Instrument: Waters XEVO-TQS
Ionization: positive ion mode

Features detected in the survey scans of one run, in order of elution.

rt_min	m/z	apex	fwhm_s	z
8.50	240.010	1.2e7	11	-
8.52	709.925	1.4e7	69	-
8.52	144.683	1.3e7	49	-
8.52	326.946	1.0e7	5	-
8.54	325.089	1.1e7	18	-
8.55	750.698	1.2e7	19	-
8.55	710.438	1.2e7	39	-
8.55	339.365	1.1e7	13	-
8.55	709.733	1.1e7	32	-
8.55	515.082	1.0e7	7	-
8.57	326.498	1.3e7	21	-
8.57	343.718	9.9e6	5	-
8.59	150.317	1.4e7	54	-
8.59	709.798	1.2e7	32	-
8.61	150.253	1.5e7	71	-
8.61	180.663	1.3e7	34	-
8.61	181.303	1.2e7	32	-
8.61	798.319	1.2e7	34	-
8.61	446.397	1.1e7	20	-
8.61	798.511	1.0e7	24	-
8.61	486.853	9.4e6	4	-
8.63	665.888	1.5e7	74	-
8.63	710.246	1.5e7	90	-
8.63	798.255	1.2e7	20	-
8.63	402.227	1.1e7	43	-
8.64	445.821	1.3e7	26	-
8.64	577.684	1.3e7	40	-
8.64	666.592	1.1e7	13	-
8.66	798.127	1.3e7	22	-
8.66	149.676	1.3e7	26	-
8.68	144.619	1.3e7	30	-
8.68	797.871	1.1e7	13	-
8.70	326.369	1.2e7	5	-
8.70	164.209	1.0e7	12	-
8.71	149.804	1.4e7	49	-
8.71	179.382	1.4e7	36	-
8.71	534.541	1.2e7	46	-
8.71	798.447	1.2e7	33	-
8.71	754.538	1.1e7	15	-
8.71	754.474	1.1e7	8	-
8.73	334.692	1.0e7	8	-
8.73	358.441	1.0e7	13	-
8.75	665.696	1.2e7	11	-
8.75	343.910	9.9e6	12	-
8.77	665.952	1.5e7	86	-
8.77	753.770	1.1e7	17	-
8.77	343.654	1.0e7	6	-
8.78	402.035	1.2e7	16	-
8.78	753.898	1.2e7	28	-
8.78	753.834	1.1e7	12	-
8.78	270.290	1.0e7	6	-
8.78	359.594	9.1e6	5	-
8.80	533.709	1.4e7	65	-
8.82	533.645	1.1e7	19	-
8.82	240.010	1.0e7	7	-
8.85	621.722	1.3e7	63	-
8.87	621.658	9.5e6	17	-
8.89	622.490	1.3e7	97	-
8.89	401.907	1.0e7	14	-
8.91	751.082	1.2e7	32	-
8.91	402.355	1.1e7	34	-
8.91	798.063	1.1e7	28	-
8.91	751.210	1.0e7	15	-
8.93	240.138	1.2e7	5	-
8.93	164.145	1.1e7	11	-
8.93	445.757	1.0e7	10	-
8.94	240.266	1.3e7	28	-
8.94	622.554	1.2e7	37	-
8.98	446.269	1.5e7	46	-
9.00	163.953	1.1e7	25	-
9.01	326.754	1.3e7	7	-
9.03	240.394	1.2e7	16	-
9.05	666.464	1.4e7	67	-
9.10	446.077	1.4e7	67	-
9.12	324.385	1.3e7	23	-
9.12	326.433	1.2e7	13	-
9.12	750.698	1.2e7	23	-
9.14	402.099	1.3e7	49	-
9.14	240.010	1.3e7	8	-
9.15	340.133	1.4e7	6	-
9.19	387.888	1.5e7	7	-
9.19	240.330	1.4e7	4	-
9.19	322.913	1.4e7	17	-
9.19	322.656	1.4e7	8	-
9.19	750.634	1.3e7	11	-
9.21	326.498	1.4e7	4	-
9.24	611.801	1.5e7	6	-
9.60	358.761	1.5e7	12	-
9.70	542.670	1.4e7	11	-
9.88	798.703	1.4e7	12	-
9.90	798.575	1.4e7	10	-
9.91	798.895	1.3e7	6	-
9.95	516.618	1.4e7	5	-
10.05	835.570	1.5e7	10	-
10.81	538.254	1.4e7	5	-
10.85	834.994	1.4e7	8	-
10.95	326.369	1.5e7	8	-
11.15	402.035	1.4e7	8	-
11.20	542.670	1.4e7	11	-
11.20	326.498	1.4e7	7	-
11.22	538.254	1.5e7	19	-
11.27	761.003	1.5e7	6	-
11.27	268.370	1.4e7	11	-
11.29	761.131	1.4e7	11	-
11.31	268.050	1.5e7	8	-
11.32	834.738	1.4e7	14	-
11.34	402.419	1.5e7	13	-
11.39	402.099	1.5e7	7	-
11.45	326.433	1.4e7	11	-
11.45	402.035	1.4e7	5	-
11.48	570.771	1.5e7	60	-
11.54	239.754	1.4e7	10	-
11.59	487.941	1.4e7	10	-
11.59	334.756	1.4e7	14	-
11.62	538.254	1.5e7	6	-
11.62	542.670	1.4e7	7	-
11.62	761.067	1.3e7	15	-
11.64	760.939	1.5e7	11	-
11.66	761.003	1.4e7	22	-
11.66	326.561	1.3e7	16	-
11.66	687.267	1.3e7	7	-
11.68	760.747	1.4e7	11	-
11.69	485.700	1.2e7	8	-
11.73	613.273	1.4e7	12	-
11.75	402.035	1.4e7	74	-
11.78	268.434	1.3e7	24	-
11.84	326.433	1.5e7	37	-
11.84	402.483	1.3e7	40	-
11.85	760.747	1.3e7	14	-
11.89	268.178	1.5e7	59	-
11.89	516.746	1.4e7	16	-
11.91	487.941	1.3e7	20	-
11.91	687.331	1.2e7	6	-
11.94	268.050	1.3e7	13	-
11.96	760.875	1.4e7	16	-
11.99	326.498	1.2e7	13	-
12.01	538.190	1.4e7	8	-
12.03	760.939	1.5e7	11	-
12.05	760.811	1.3e7	11	-
12.05	570.835	1.3e7	8	-
12.08	326.049	1.3e7	6	-
12.08	268.370	1.2e7	11	-
12.10	537.549	1.3e7	8	-
12.12	613.209	1.4e7	15	-
12.21	761.003	1.2e7	17	-
12.24	542.606	1.4e7	10	-
12.26	326.561	1.3e7	14	-
12.28	542.670	1.4e7	5	-
12.28	571.347	1.3e7	6	-
12.29	326.113	1.3e7	16	-
12.31	268.434	1.4e7	6	-
12.31	834.482	1.3e7	16	-
12.33	612.889	1.3e7	19	-
12.35	267.986	1.4e7	26	-
12.35	401.971	1.4e7	24	-
12.35	268.370	1.3e7	14	-
12.36	487.941	1.3e7	13	-
12.44	687.267	1.2e7	12	-
12.49	457.663	1.5e7	19	-
12.49	613.017	1.3e7	7	-
12.52	488.005	1.3e7	20	-
12.54	760.939	1.4e7	19	-
12.54	401.971	1.4e7	33	-
12.54	613.081	1.3e7	23	-
12.56	571.347	1.4e7	7	-
12.58	834.610	1.3e7	12	-
12.61	761.067	1.3e7	6	-
12.65	761.131	1.3e7	8	-
12.66	613.017	1.3e7	10	-
12.70	542.670	1.4e7	15	-
12.70	537.165	1.2e7	5	-
12.72	536.781	1.4e7	16	-
12.77	542.606	1.5e7	143	-
12.77	536.525	1.4e7	13	-
12.81	613.081	1.3e7	12	-
12.82	536.973	1.3e7	12	-
12.84	268.050	1.4e7	18	-
12.84	268.114	1.4e7	8	-
12.91	760.811	1.4e7	29	-
12.91	388.720	1.4e7	6	-
12.91	760.939	1.3e7	13	-
12.91	536.717	1.2e7	12	-
12.91	537.165	1.2e7	10	-
12.95	834.546	1.3e7	13	-
12.96	325.985	1.3e7	7	-
12.98	570.835	1.4e7	5	-
13.00	326.049	1.3e7	14	-
13.02	181.111	1.5e7	18	-
13.02	402.483	1.4e7	14	-
13.02	542.670	1.4e7	14	-
13.04	536.589	1.2e7	14	-
13.05	267.986	1.4e7	78	-
13.07	761.131	1.4e7	16	-
13.07	687.203	1.2e7	11	-
13.07	541.838	1.2e7	6	-
13.16	268.434	1.4e7	7	-
13.16	326.498	1.4e7	112	-
13.18	268.370	1.5e7	47	-
13.23	488.325	1.2e7	6	-
13.26	388.720	1.4e7	8	-
13.30	362.794	1.3e7	6	-
13.32	760.811	1.5e7	44	-
13.32	516.746	1.5e7	101	-
13.32	401.971	1.4e7	33	-
13.32	834.546	1.3e7	6	-
13.32	536.461	1.2e7	10	-
13.37	687.203	1.3e7	8	-
13.37	488.069	1.2e7	7	-
13.41	761.003	1.4e7	50	-
13.41	542.670	1.3e7	13	-
13.42	326.561	1.4e7	30	-
13.42	488.389	1.3e7	12	-
13.42	569.939	1.3e7	7	-
13.51	181.239	1.4e7	8	-
13.53	761.067	1.4e7	25	-
13.53	487.941	1.4e7	8	-
13.56	761.003	1.5e7	30	-
13.60	268.434	1.4e7	21	-
13.60	401.907	1.4e7	13	-
13.60	180.727	1.2e7	10	-
13.60	834.546	1.2e7	8	-
13.65	760.875	1.4e7	61	-
13.65	542.734	1.3e7	10	-
13.65	402.548	1.3e7	18	-
13.67	402.483	1.5e7	37	-
13.69	180.791	1.5e7	85	-
13.72	305.692	1.2e7	8	-
13.72	834.546	1.2e7	10	-
13.78	326.561	1.4e7	14	-
13.81	267.922	1.4e7	13	-
13.88	181.239	1.4e7	12	-
13.88	834.802	1.4e7	5	-
13.88	325.985	1.3e7	10	-
13.92	761.067	1.5e7	48	-
13.92	536.397	1.2e7	8	-
13.93	181.175	1.5e7	106	-
13.93	180.727	1.2e7	8	-
13.97	362.794	1.4e7	25	-
14.01	570.835	1.3e7	15	-
14.02	401.907	1.1e7	8	-
14.04	326.049	1.4e7	90	-
14.08	305.692	1.5e7	10	-
14.16	570.771	1.5e7	47	-
14.20	267.922	1.4e7	25	-
14.22	180.727	1.4e7	16	-
14.22	488.069	1.4e7	17	-
14.22	488.453	1.3e7	6	-
14.23	542.670	1.4e7	23	-
14.23	349.031	1.4e7	17	-
14.23	687.203	1.2e7	11	-
14.23	488.325	1.2e7	22	-
14.27	325.985	1.4e7	28	-
14.31	349.159	1.3e7	24	-
14.32	240.586	1.3e7	12	-
14.34	388.720	1.3e7	17	-
14.38	516.746	1.3e7	29	-
14.38	569.939	1.3e7	24	-
14.41	348.967	1.3e7	13	-
14.43	402.483	1.4e7	42	-
14.45	326.561	1.4e7	33	-
14.45	834.610	1.2e7	10	-
14.48	760.747	1.3e7	21	-
14.48	612.505	1.3e7	11	-
14.52	687.139	1.4e7	74	-
14.53	498.119	1.3e7	8	-
14.57	401.971	1.4e7	24	-
14.57	388.720	1.2e7	7	-
14.59	760.875	1.4e7	19	-
14.59	349.095	1.3e7	12	-
14.59	761.131	1.2e7	18	-
14.60	348.903	1.3e7	12	-
14.62	485.700	1.5e7	56	-
14.62	240.586	1.4e7	11	-
14.62	488.133	1.2e7	13	-
14.62	834.802	1.2e7	13	-
14.64	488.197	1.3e7	10	-
14.66	542.670	1.4e7	22	-
14.69	326.561	1.4e7	8	-
14.69	488.261	1.3e7	15	-
14.69	834.994	1.2e7	11	-
14.69	612.505	1.2e7	8	-
14.71	831.346	1.3e7	13	-
14.75	349.159	1.4e7	17	-
14.76	834.482	1.5e7	109	-
14.76	326.049	1.2e7	10	-
14.80	687.203	1.2e7	10	-
14.85	349.031	1.3e7	7	-
14.85	571.347	1.3e7	12	-
14.85	488.325	1.3e7	5	-
14.89	180.855	1.3e7	5	-
14.89	349.287	1.2e7	7	-
14.92	570.835	1.2e7	16	-
